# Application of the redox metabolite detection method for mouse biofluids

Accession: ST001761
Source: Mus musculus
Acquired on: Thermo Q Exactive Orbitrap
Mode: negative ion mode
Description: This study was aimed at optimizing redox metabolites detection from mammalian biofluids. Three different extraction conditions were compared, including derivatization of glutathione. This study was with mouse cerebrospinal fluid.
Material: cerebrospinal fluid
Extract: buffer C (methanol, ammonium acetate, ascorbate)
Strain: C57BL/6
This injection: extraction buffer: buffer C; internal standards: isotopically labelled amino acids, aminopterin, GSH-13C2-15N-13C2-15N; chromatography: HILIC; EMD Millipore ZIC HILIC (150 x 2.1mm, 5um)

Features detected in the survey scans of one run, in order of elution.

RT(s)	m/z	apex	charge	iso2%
1161	983.677	9.8e4	-	-
1161	931.361	4.3e4	-	-
1161	140.984	2.7e4	-	-
1161	966.351	2.7e4	-	-
1161	114.020	2.4e4	-	-
1163	825.064	5.0e4	-	-
1163	150.002	2.7e4	-	-
1163	149.010	2.6e4	-	-
1163	112.999	2.2e4	-	-
1165	93.019	3.3e4	-	-
1165	940.695	2.7e4	-	-
1165	116.080	2.3e4	-	-
1166	792.246	6.9e4	-	-
1166	825.231	5.8e4	-	-
1166	683.777	3.0e4	-	-
1166	692.786	2.7e4	-	-
1166	199.098	2.2e4	-	-
1168	306.922	6.9e4	-	-
1168	686.280	6.8e4	-	-
1168	696.773	4.4e4	-	-
1168	838.730	3.8e4	-	-
1168	185.118	3.1e4	-	-
1168	966.350	2.9e4	-	-
1169	228.944	8.1e4	-	-
1169	898.210	5.2e4	-	-
1169	803.074	4.6e4	-	-
1169	400.896	2.8e4	-	-
1169	294.920	2.6e4	-	-
1171	944.026	1.2e5	-	-
1171	188.930	5.8e4	-	-
1171	188.948	4.9e4	-	-
1171	314.918	4.4e4	-	-
1171	633.797	4.3e4	-	-
1171	140.984	3.4e4	-	-
1171	127.040	2.2e4	-	-
1172	190.944	1.1e5	-	-
1172	719.266	7.4e4	-	-
1172	613.301	7.1e4	-	-
1172	122.963	5.9e4	-	-
1172	790.076	4.1e4	-	-
1172	121.041	3.1e4	-	-
1172	223.134	2.2e4	-	-
1174	802.739	1.8e5	-	-
1174	767.418	1.1e5	-	-
1174	758.759	8.7e4	-	-
1174	100.002	8.1e4	-	-
1174	228.920	8.1e4	-	-
1174	154.947	7.9e4	-	-
1174	237.932	6.0e4	-	-
1174	291.895	4.8e4	-	-
1174	767.751	4.3e4	-	-
1174	240.950	3.8e4	-	-
1174	400.841	3.8e4	-	-
1174	914.201	2.8e4	-	-
1174	112.040	2.4e4	-	-
1175	560.818	3.3e4	-	-
1175	202.953	9.9e4	-	-
1175	368.885	9.4e4	-	-
1175	145.984	6.8e4	-	-
1175	896.042	5.4e4	-	-
1175	270.929	3.6e4	-	-
1175	182.989	3.6e4	-	-
1175	389.878	3.5e4	-	-
1175	362.891	3.4e4	-	-
1175	523.820	2.7e4	-	-
1175	91.639	2.7e4	-	-
1175	173.958	2.6e4	-	-
1177	272.922	2.6e5	-	-
1177	789.408	1.7e5	-	-
1177	950.692	1.4e5	-	-
1177	507.836	8.6e4	1	-
1177	864.724	7.8e4	-	-
1177	141.982	7.7e4	-	-
1177	772.750	5.5e4	-	-
1177	979.347	5.5e4	-	-
1177	951.194	4.4e4	-	-
1177	940.694	3.6e4	-	-
1177	400.896	3.4e4	-	-
1177	187.098	3.0e4	-	-
1177	653.796	2.9e4	-	-
1177	838.730	2.8e4	-	-
1177	909.371	2.5e4	-	-
1177	91.638	2.2e4	-	-
1178	164.964	1.0e5	-	-
1178	484.850	1.0e5	-	-
1178	204.971	9.0e4	-	-
1178	970.688	7.3e4	-	-
1178	739.262	6.8e4	2	-
1178	188.931	6.6e4	-	-
1178	931.195	5.7e4	2	-
1178	878.214	5.5e4	-	-
1178	134.973	4.9e4	-	-
1178	845.729	4.3e4	-	-
1178	803.407	4.1e4	-	-
1178	768.086	4.1e4	-	-
1178	334.917	3.1e4	-	-
1178	334.875	2.9e4	-	-
1178	161.046	2.5e4	-	-
1178	165.973	2.5e4	-	-
1179	683.443	7.4e4	-	-
1180	877.712	2.3e5	-	-
1180	897.708	2.1e5	-	-
1180	246.942	1.6e5	-	-
1180	908.706	1.5e5	-	-
1180	163.964	1.0e5	-	-
1180	314.900	9.9e4	-	-
1180	266.929	8.9e4	-	-
1180	526.828	8.5e4	-	-
1180	142.982	7.5e4	-	-
1180	666.282	7.4e4	-	-
1180	343.897	6.8e4	-	-
1180	162.967	6.4e4	-	-
1180	372.894	6.0e4	-	-
1180	162.966	4.9e4	-	-
1180	122.972	4.6e4	-	-
1180	269.928	3.5e4	-	-
1180	335.398	3.4e4	-	-
1180	228.947	3.3e4	-	-
1180	165.997	2.4e4	-	-
1180	213.143	2.2e4	-	-
1181	844.727	2.5e5	-	-
1181	579.812	1.9e5	-	-
1181	348.388	1.6e5	-	-
1181	873.383	1.5e5	-	-
1181	453.850	1.4e5	-	-
1181	732.095	1.2e5	-	-
1181	633.297	6.9e4	-	-
1181	228.941	6.7e4	-	-
1181	845.229	6.6e4	-	-
1181	162.953	6.1e4	-	-
1181	270.942	5.3e4	-	-
1181	548.829	3.8e4	-	-
1181	199.098	3.6e4	-	-
1181	126.020	3.2e4	-	-
1181	220.147	3.1e4	-	-
1181	168.973	2.9e4	-	-
1181	944.695	2.6e4	-	-
1182	313.918	7.4e4	-	-
1183	277.925	1.3e5	-	-
1183	187.955	1.3e5	-	-
1183	253.927	1.3e5	-	-
1183	293.920	1.0e5	-	-
1183	232.925	9.1e4	-	-
1183	190.955	7.5e4	-	-
1183	99.009	6.7e4	-	-
1183	162.954	6.5e4	-	-
1183	931.028	4.8e4	-	-
1183	686.781	4.1e4	-	-
1183	176.028	3.4e4	-	-
1183	206.940	3.3e4	-	-
1183	376.907	2.7e4	-	-
1183	124.002	2.3e4	-	-
1183	555.825	2.2e4	-	-
1183	409.868	2.1e4	-	-
1184	359.892	8.0e4	-	-
1184	296.919	3.0e4	-	-
1184	227.948	2.9e4	-	-
1184	80.012	2.2e5	-	-
1184	652.791	1.6e5	-	-
1184	171.960	1.6e5	-	-
1184	200.957	9.0e4	-	-
1184	348.888	8.7e4	-	-
1184	480.853	6.9e4	-	-
1184	256.927	6.4e4	-	-
1184	873.717	6.3e4	-	-
1184	399.885	6.2e4	-	-
1184	122.963	5.4e4	-	-
1184	547.828	5.3e4	-	-
1184	560.318	4.8e4	-	-
1184	162.955	4.7e4	-	-
1184	186.972	4.4e4	-	-
1184	310.935	4.1e4	-	-
1184	825.397	4.1e4	-	-
1184	465.856	3.9e4	-	-
1184	438.865	3.9e4	-	-
1184	580.313	3.1e4	-	-
1184	767.753	2.6e4	-	-
1184	103.040	2.3e4	-	-
1186	860.052	1.7e5	-	-
1186	368.384	1.3e5	-	-
1186	754.087	1.1e5	-	-
1186	122.972	5.9e4	-	-
1186	772.250	5.9e4	-	-
1186	860.386	5.8e4	3	-
1186	96.977	5.7e4	-	-
1186	803.074	5.1e4	-	-
1186	754.422	4.6e4	-	-
1186	984.180	4.4e4	-	-
1186	614.803	4.3e4	-	-
1186	826.734	3.8e4	-	-
1186	356.904	3.2e4	-	-
1186	93.019	2.9e4	-	-
1186	449.861	2.7e4	-	-
1186	951.694	2.7e4	-	-
1186	145.124	2.5e4	-	-
1186	416.900	2.4e4	-	-
1186	169.123	2.3e4	-	-
1187	838.062	1.9e5	-	-
1187	93.035	9.6e4	-	-
1187	895.707	5.6e4	-	-
1187	789.742	5.2e4	-	-
1187	295.405	3.5e4	-	-
1187	896.041	3.2e4	-	-
1187	100.982	3.1e4	-	-
1187	179.056	3.1e4	-	-
1187	149.097	3.0e4	-	-
1187	754.757	2.8e4	-	-
1189	401.370	1.5e5	-	-
1189	895.373	1.3e5	-	-
1189	792.746	4.7e4	-	-
1189	158.989	3.7e4	-	-
1189	167.961	3.5e4	-	-
1189	212.075	2.4e4	-	-
1189	450.842	2.3e4	-	-
1189	400.841	2.3e4	-	-
1189	152.035	2.3e4	-	-
1190	394.966	6.5e4	-	-
1190	838.398	5.2e4	-	-
1190	966.350	3.7e4	-	-
1190	356.886	2.8e4	-	-
1190	150.002	2.4e4	-	-
1192	966.017	9.3e4	-	-
1192	134.047	4.7e4	-	-
1192	878.713	4.4e4	-	-
1192	909.038	3.6e4	-	-
1193	790.077	3.8e4	-	-
1193	93.019	3.3e4	-	-
1193	92.026	2.5e4	-	-
1195	944.361	3.0e4	-	-
1196	788.740	3.2e4	-	-
1196	93.019	2.8e4	-	-
1196	123.056	2.5e4	-	-
1198	134.986	6.8e4	-	-
1198	900.698	2.9e4	-	-
1198	113.061	2.7e4	-	-
1199	386.881	4.3e4	-	-
1199	808.064	4.2e4	-	-
1199	905.696	3.5e4	-	-
1199	662.772	2.9e4	-	-
1201	958.682	3.7e4	-	-
1201	417.856	3.2e4	-	-
1201	865.377	2.8e4	-	-
1202	567.803	4.4e4	-	-
1202	832.717	7.5e4	-	-
1202	673.770	7.2e4	1	-
1202	640.782	7.1e4	-	-
1202	852.716	7.1e4	-	-
1202	779.736	6.0e4	-	-
1202	885.699	4.5e4	-	-
1202	830.054	3.7e4	-	-
1202	874.704	3.4e4	-	-
1202	409.868	2.4e4	-	-
1202	409.357	2.3e4	2	-
1202	515.831	2.3e4	-	-
1202	884.033	2.2e4	-	-
1203	620.786	6.9e4	-	-
1203	556.807	2.6e4	-	-
1204	693.766	8.9e4	1	-
1204	946.671	8.0e4	-	-
1204	799.731	7.0e4	-	-
1204	746.748	6.5e4	-	-
1204	726.751	6.3e4	-	-
1204	356.885	3.3e4	-	-
1204	93.019	2.7e4	-	-
1204	461.838	2.2e4	-	-
1205	587.799	2.2e4	-	-
1205	408.856	1.5e5	-	-
1205	355.873	1.1e5	1	-
1205	840.706	1.1e5	1	-
1205	734.739	9.4e4	-	-
1205	96.978	5.2e4	-	-
1205	397.860	3.8e4	-	-
1205	754.737	3.6e4	-	-
1205	860.703	3.2e4	-	-
1205	668.766	3.0e4	-	-
1205	576.803	2.3e4	-	-
1206	375.870	7.9e4	-	-
1207	120.972	1.4e5	-	-
1207	562.801	9.1e4	-	-
1207	364.874	5.0e4	-	-
1207	681.757	4.4e4	-	-
1207	575.790	3.7e4	-	-
1207	595.786	3.3e4	-	-
1207	787.722	3.2e4	-	-
1207	689.744	3.1e4	-	-
1207	511.810	2.8e4	-	-
1207	523.820	2.6e4	-	-
1207	617.778	2.5e4	-	-
1207	503.823	2.5e4	-	-
1208	456.835	1.5e5	-	-
1208	628.773	1.2e5	1	-
1208	648.769	4.1e4	-	-
1208	701.753	3.8e4	-	-
1208	697.731	2.5e4	-	-
1208	564.795	2.4e4	-	-
1208	425.843	2.3e4	-	-
1209	310.878	2.5e5	-	-
1209	522.807	1.1e5	-	-
1209	352.867	2.7e4	-	-
1210	856.679	4.5e4	-	-
1210	750.714	4.3e4	-	-
1210	962.644	3.1e4	-	-
1210	413.834	2.6e4	-	-
1210	742.726	2.4e4	-	-
1210	469.825	2.2e4	-	-
1211	644.747	5.6e4	-	-
1211	383.857	3.0e4	-	-
1211	350.871	2.4e5	-	-
1211	472.809	8.1e4	-	-
1211	538.780	6.3e4	-	-
1211	363.860	5.9e4	-	-
1211	424.829	4.9e4	1	-
1211	127.999	4.3e4	-	-
1211	322.896	2.2e4	-	-
1211	478.825	2.2e4	-	-
1212	394.966	1.2e5	-	-
1212	578.774	4.4e4	-	-
1213	660.721	2.7e4	-	-
1213	766.688	2.4e4	-	-
1213	434.814	2.2e4	-	-
1214	440.803	2.7e4	-	-
1214	161.046	2.5e4	-	-
1216	326.852	1.7e5	1	-
1216	432.816	1.4e5	1	-
1216	488.783	6.4e4	-	-
1216	554.756	4.7e4	-	-
1216	410.824	3.2e4	-	-
1216	594.748	3.0e4	-	-
1216	246.904	3.0e4	-	-
1216	490.779	2.4e4	-	-
1216	150.002	2.4e4	-	-
1216	676.696	2.3e4	-	-
1216	371.847	2.2e4	-	-
1217	366.845	1.4e5	-	-
1219	450.788	2.9e4	-	-
1219	388.868	2.2e4	-	-
1220	72.970	2.2e5	-	-
1220	448.790	8.9e4	-	-
1222	382.819	1.2e5	-	-
1222	328.850	2.9e4	-	-
1222	92.025	2.2e4	-	-
1223	570.729	3.1e4	-	-
1223	504.756	4.3e4	-	-
1223	384.816	2.3e4	-	-
1225	260.880	2.3e5	-	-
1225	96.977	4.5e4	-	-
1225	426.798	3.0e4	-	-
1226	135.971	2.2e5	-	-
1226	235.121	5.7e4	-	-
1226	344.824	4.4e4	-	-
1226	74.994	3.3e4	-	-
1226	466.790	2.3e4	-	-
1226	602.677	2.2e4	-	-
1228	95.986	8.4e4	-	-
1228	200.942	7.4e4	-	-
1228	74.968	3.0e4	-	-
1228	466.762	2.4e4	-	-
1228	107.050	2.3e4	-	-
1228	306.985	2.2e4	-	-
1229	398.792	9.4e4	-	-
1229	342.826	1.6e5	-	-
1229	118.958	8.8e4	-	-
1229	139.976	6.6e4	-	-
1229	480.738	5.5e4	-	-
1229	162.948	3.3e4	-	-
1229	586.703	2.8e4	-	-
1229	112.999	2.8e4	-	-
1231	464.764	6.6e4	-	-
1231	496.712	2.5e4	-	-
1231	207.139	2.2e4	-	-
1232	394.965	2.2e5	1	-
1232	432.921	2.2e4	-	-
1232	320.844	2.8e4	-	-
1234	222.885	7.0e4	-	-
1234	292.828	5.1e4	-	-
1234	198.905	7.3e4	-	-
1234	238.859	5.3e4	-	-
1234	414.766	4.0e4	-	-
1234	520.730	3.6e4	-	-
1234	360.798	3.3e4	-	-
1234	254.863	3.0e4	-	-
1234	416.764	2.4e4	-	-
1235	236.861	2.3e5	-	-
1235	276.854	2.0e5	-	-
1235	358.800	1.2e5	-	-
1235	154.916	7.3e4	-	-
1235	278.852	5.7e4	-	-
1235	374.774	3.3e4	-	-
1235	336.818	3.1e4	-	-
1235	482.736	2.7e4	-	-
1235	93.019	2.2e4	-	-
1237	216.916	4.2e4	-	-
1237	298.877	3.3e4	-	-
1237	400.790	3.3e4	-	-
1237	224.083	2.3e4	-	-
1237	173.082	2.2e4	-	-
1238	190.036	2.8e4	-	-
1240	216.931	2.8e4	-	-
1240	183.103	2.6e4	-	-
1241	262.878	3.8e4	-	-
1247	96.977	5.0e4	-	-
1249	270.893	3.2e4	-	-
1252	360.827	2.6e4	-	-
